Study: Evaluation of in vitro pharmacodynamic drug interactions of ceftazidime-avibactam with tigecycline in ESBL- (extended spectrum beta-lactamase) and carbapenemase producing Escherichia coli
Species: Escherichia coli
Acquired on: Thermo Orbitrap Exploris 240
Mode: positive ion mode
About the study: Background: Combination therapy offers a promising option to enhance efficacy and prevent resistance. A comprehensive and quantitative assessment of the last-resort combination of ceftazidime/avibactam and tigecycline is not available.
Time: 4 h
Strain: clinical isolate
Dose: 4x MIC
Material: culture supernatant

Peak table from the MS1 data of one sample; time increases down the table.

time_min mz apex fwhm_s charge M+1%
7.55 284.100 7.1e5 5 - -
7.55 171.075 6.8e5 12 - -
7.55 371.040 5.3e5 5 - -
7.56 335.004 5.5e6 6 1 10
7.56 382.137 4.1e6 5 1 16
7.56 104.070 2.7e6 4 1 7
7.56 259.092 2.3e6 5 1 11
7.56 372.960 1.6e6 6 1 12
7.56 458.109 1.5e6 6 1 23
7.56 477.022 7.1e5 6 - -
7.59 117.074 3.5e6 4 - -
7.59 87.044 1.5e6 5 - -
7.59 86.060 1.1e6 6 - -
7.59 122.924 8.9e5 7 - -
7.61 435.271 6.3e6 6 1 22
7.61 407.265 6.2e6 7 1 21
7.61 239.154 2.0e6 4 - -
7.61 570.324 1.9e6 6 1 25
7.61 400.201 1.5e6 4 1 20
7.61 445.221 1.4e6 6 1 20
7.61 473.227 1.1e6 5 1 24
7.61 612.334 8.3e5 12 1 37
7.61 379.007 6.4e5 6 - -
7.61 439.243 6.2e5 6 1 23
7.61 438.157 5.5e5 4 - -
7.63 281.101 5.0e6 5 1 10
7.63 292.117 2.6e6 4 - -
7.63 164.092 1.3e6 4 - -
7.63 254.161 9.4e5 4 - -
7.63 304.117 8.5e5 3 - -
7.63 278.197 7.5e5 3 - -
7.63 146.081 7.0e5 4 - -
7.64 265.035 2.1e6 5 1 6
7.66 338.171 8.0e5 6 1 20
7.67 244.213 7.7e5 6 - -
7.67 323.111 6.2e5 3 - -
7.67 225.171 6.1e5 5 - -
7.69 509.212 3.0e6 4 1 19
7.69 275.208 2.9e6 24 1 14
7.69 404.169 1.3e6 4 1 19
